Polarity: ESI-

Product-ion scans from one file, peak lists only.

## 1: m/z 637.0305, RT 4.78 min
(637.0302,999),
(479.0263,295),
(79.9574,460)

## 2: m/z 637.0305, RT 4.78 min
(637.0306,999),
(479.0268,289),
(79.9574,451)

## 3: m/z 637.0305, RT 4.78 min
(637.0313,999),
(480.0347,22),
(479.0273,71),
(202.0788,24),
(80.9652,48),
(79.9575,137)

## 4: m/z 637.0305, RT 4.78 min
(637.0306,999),
(479.0268,74),
(202.0788,47),
(80.9652,48),
(79.9574,139)

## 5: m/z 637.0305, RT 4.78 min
(637.0299,999),
(79.9573,149)

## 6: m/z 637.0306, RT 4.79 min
(637.0299,999),
(480.0334,23),
(479.0266,74),
(202.0788,44),
(80.9651,48),
(79.9573,143)

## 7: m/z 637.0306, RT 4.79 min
(637.0303,999),
(479.0265,74),
(79.9573,141)

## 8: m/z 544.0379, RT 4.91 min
(482.0449,54),
(481.0420,999),
(356.0357,56),
(324.0463,28),
(202.0788,93),
(123.0089,45),
(61.9884,29)

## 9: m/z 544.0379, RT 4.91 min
(482.0447,54),
(481.0417,999),
(356.0353,59),
(327.0332,21),
(324.0465,29),
(202.0788,80),
(123.0087,46),
(61.9884,29)

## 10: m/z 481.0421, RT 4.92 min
(481.0424,999),
(324.0462,111)

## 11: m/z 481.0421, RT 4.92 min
(481.0424,999),
(108.0218,265)

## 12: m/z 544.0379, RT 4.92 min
(481.0423,999),
(356.0357,223),
(327.0333,75),
(324.0466,126),
(296.0514,83),
(248.0145,72),
(202.0788,186),
(123.0089,158),
(108.0218,127),
(61.9884,162)

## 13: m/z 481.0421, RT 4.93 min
(481.0426,999),
(324.0463,124)

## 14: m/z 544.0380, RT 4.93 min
(481.0419,999),
(324.0463,301),
(202.0788,384)

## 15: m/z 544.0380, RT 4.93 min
(482.0442,50),
(481.0419,999),
(356.0360,50),
(327.0330,22),
(324.0455,29),
(202.0788,87),
(123.0089,42),
(61.9883,31)

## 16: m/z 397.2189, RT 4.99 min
(397.2189,195),
(396.2155,999)

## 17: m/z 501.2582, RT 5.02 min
(501.2583,332),
(202.0788,75),
(61.9885,999)

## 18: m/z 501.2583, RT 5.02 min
(501.2582,404),
(202.0788,48),
(61.9884,999)

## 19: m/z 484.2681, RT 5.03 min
(484.2681,999)

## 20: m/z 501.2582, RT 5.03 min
(501.2585,395),
(202.0788,51),
(61.9885,999)

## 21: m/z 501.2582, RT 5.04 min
(501.2579,394),
(202.0788,58),
(61.9884,999)

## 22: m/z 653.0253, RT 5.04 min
(653.0253,999),
(79.9573,298)

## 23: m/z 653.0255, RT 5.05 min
(653.0255,999),
(79.9573,121)

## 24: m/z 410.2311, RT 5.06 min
(410.2317,581),
(199.1706,999)

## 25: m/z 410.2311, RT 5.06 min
(199.1704,999)

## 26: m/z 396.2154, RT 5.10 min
(396.2155,999)

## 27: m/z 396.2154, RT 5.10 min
(396.2160,304),
(199.1706,999)

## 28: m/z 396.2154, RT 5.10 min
(396.2157,955),
(199.1705,999)

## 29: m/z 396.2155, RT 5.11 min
(396.2154,973),
(199.1703,999)

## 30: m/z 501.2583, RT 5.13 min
(501.2583,178),
(486.2738,41),
(485.2715,242),
(484.2681,999)

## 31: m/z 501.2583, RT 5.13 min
(501.2577,376),
(424.2464,37),
(202.0788,68),
(61.9884,999)

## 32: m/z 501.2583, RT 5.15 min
(501.2581,308),
(424.2469,34),
(202.0788,49),
(61.9884,999)

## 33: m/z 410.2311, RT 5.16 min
(410.2314,997),
(210.0539,80),
(202.0788,94),
(199.1705,999)

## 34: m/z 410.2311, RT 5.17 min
(410.2311,999)

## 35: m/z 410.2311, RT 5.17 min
(410.2318,282),
(210.0539,79),
(202.0788,72),
(199.1706,999),
(78.9591,203)

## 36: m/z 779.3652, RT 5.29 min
(779.3652,999)

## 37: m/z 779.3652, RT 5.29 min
(779.3649,929),
(733.3598,999),
(659.3230,759),
(301.1446,208),
(227.1077,354)

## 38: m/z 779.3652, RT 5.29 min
(779.3656,895),
(733.3607,999),
(659.3235,681),
(301.1449,294),
(227.1079,364),
(202.0788,287)

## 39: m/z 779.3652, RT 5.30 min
(779.3649,964),
(733.3598,999),
(659.3227,684)

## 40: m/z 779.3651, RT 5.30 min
(659.3235,999),
(227.1078,890),
(202.0788,363)

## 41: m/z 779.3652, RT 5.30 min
(659.3228,999),
(227.1077,881),
(202.0788,382)

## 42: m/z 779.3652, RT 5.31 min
(779.3655,978),
(733.3600,999),
(659.3232,762),
(301.1448,206),
(227.1078,332),
(202.0788,169)

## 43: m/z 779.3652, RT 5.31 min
(779.3635,864),
(733.3599,999),
(659.3230,617)

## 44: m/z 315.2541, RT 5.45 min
(203.0821,166),
(202.0788,999),
(196.9761,111),
(172.9914,107),
(163.9861,101),
(146.9659,102),
(145.9630,210),
(120.0316,73),
(115.0037,134),
(96.9601,116)

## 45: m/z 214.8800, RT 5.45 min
(214.8800,999),
(212.8847,60)

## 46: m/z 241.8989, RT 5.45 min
(241.8989,999),
(239.9036,59)

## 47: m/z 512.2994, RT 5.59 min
(512.2994,999)

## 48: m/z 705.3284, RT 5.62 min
(705.3284,999)

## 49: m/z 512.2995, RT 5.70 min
(512.2994,999)

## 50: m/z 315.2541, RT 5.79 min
(315.2541,999)

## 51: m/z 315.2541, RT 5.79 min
(315.2539,999),
(59.0139,352)

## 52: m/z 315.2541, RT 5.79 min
(315.2542,865),
(59.0139,999)

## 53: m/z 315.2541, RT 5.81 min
(203.0821,175),
(202.0788,999),
(196.9761,91),
(172.9914,104),
(163.9861,101),
(146.9660,118),
(145.9630,271),
(120.0316,82),
(115.0037,148),
(96.9601,97)

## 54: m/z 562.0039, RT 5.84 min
(499.0082,314),
(61.9884,999)

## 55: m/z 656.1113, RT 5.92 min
(656.1113,999)

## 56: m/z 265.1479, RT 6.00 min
(265.1481,999),
(202.0788,36),
(96.9602,199)

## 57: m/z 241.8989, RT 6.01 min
(241.8989,999),
(239.9036,60)

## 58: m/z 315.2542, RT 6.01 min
(315.2542,999)

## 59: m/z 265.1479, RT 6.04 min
(265.1479,999),
(96.9600,208)

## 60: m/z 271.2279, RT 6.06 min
(271.2283,999),
(202.0788,39)

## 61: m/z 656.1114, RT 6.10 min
(656.1113,999)

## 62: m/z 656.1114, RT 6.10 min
(656.1113,999)

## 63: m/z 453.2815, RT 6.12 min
(453.2816,246),
(452.2782,999)

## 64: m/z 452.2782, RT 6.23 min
(452.2782,999)

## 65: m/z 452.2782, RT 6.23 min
(452.2785,468),
(255.2331,999)

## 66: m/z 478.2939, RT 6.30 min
(478.2939,999)

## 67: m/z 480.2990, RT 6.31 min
(480.2990,47),
(478.2939,999)

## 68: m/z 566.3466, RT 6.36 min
(566.3466,999)

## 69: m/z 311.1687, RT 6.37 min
(311.1689,999),
(183.0121,420)

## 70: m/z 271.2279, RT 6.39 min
(271.2280,999),
(202.0788,25)

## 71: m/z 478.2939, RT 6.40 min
(478.2939,999)

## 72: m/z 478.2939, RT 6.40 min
(478.2938,521),
(281.2487,999)

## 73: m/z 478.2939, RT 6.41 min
(478.2940,734),
(281.2487,999)

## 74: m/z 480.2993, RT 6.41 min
(480.2993,42),
(478.2939,999)

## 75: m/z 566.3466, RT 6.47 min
(566.3466,999)

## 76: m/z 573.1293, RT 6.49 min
(573.1295,999),
(202.0788,446)

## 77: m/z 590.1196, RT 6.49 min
(590.1196,999),
(574.1329,119),
(573.1293,695)

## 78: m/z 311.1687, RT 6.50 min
(311.1689,999),
(183.0119,35)

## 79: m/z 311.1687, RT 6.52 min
(311.1688,999),
(183.0121,665)

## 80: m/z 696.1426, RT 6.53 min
(696.1425,999)

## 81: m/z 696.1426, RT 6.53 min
(696.1416,999),
(202.0788,870)

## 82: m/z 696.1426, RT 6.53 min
(696.1424,999),
(202.0788,613)

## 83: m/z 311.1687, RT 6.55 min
(311.1687,999)

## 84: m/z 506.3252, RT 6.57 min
(311.1687,82),
(203.0821,166),
(202.0788,999),
(196.9761,72),
(172.9914,90),
(146.9660,150),
(145.9631,185),
(120.0316,71),
(115.0037,111),
(96.9601,69)

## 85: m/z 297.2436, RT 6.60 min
(297.2436,999)

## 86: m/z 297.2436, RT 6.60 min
(297.2437,999),
(202.0788,68)

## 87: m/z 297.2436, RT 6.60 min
(297.2437,999),
(297.1548,106)

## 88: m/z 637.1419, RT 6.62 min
(637.1420,999)

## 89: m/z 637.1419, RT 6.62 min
(637.1436,999),
(511.1103,290),
(491.1048,287),
(202.0788,299)

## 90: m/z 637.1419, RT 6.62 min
(637.1461,999),
(491.1055,313)

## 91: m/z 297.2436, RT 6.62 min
(297.2437,999),
(297.1542,174)

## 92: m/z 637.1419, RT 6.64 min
(637.1428,999),
(491.1049,298)

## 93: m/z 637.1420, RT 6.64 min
(637.1389,999),
(491.1049,274)

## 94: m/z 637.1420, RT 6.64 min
(637.4073,436),
(637.1389,999),
(637.0239,617)

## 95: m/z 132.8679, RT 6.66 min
(132.8679,999)

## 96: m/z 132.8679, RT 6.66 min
(132.8681,999),
(115.0038,50)

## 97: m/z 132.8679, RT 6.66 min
(133.0149,75),
(132.8681,999)

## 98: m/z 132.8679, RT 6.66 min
(132.8680,999),
(115.0037,69)

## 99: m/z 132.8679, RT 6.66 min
(133.0147,100),
(132.8680,999)

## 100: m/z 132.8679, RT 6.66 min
(133.0148,91),
(132.8680,999)
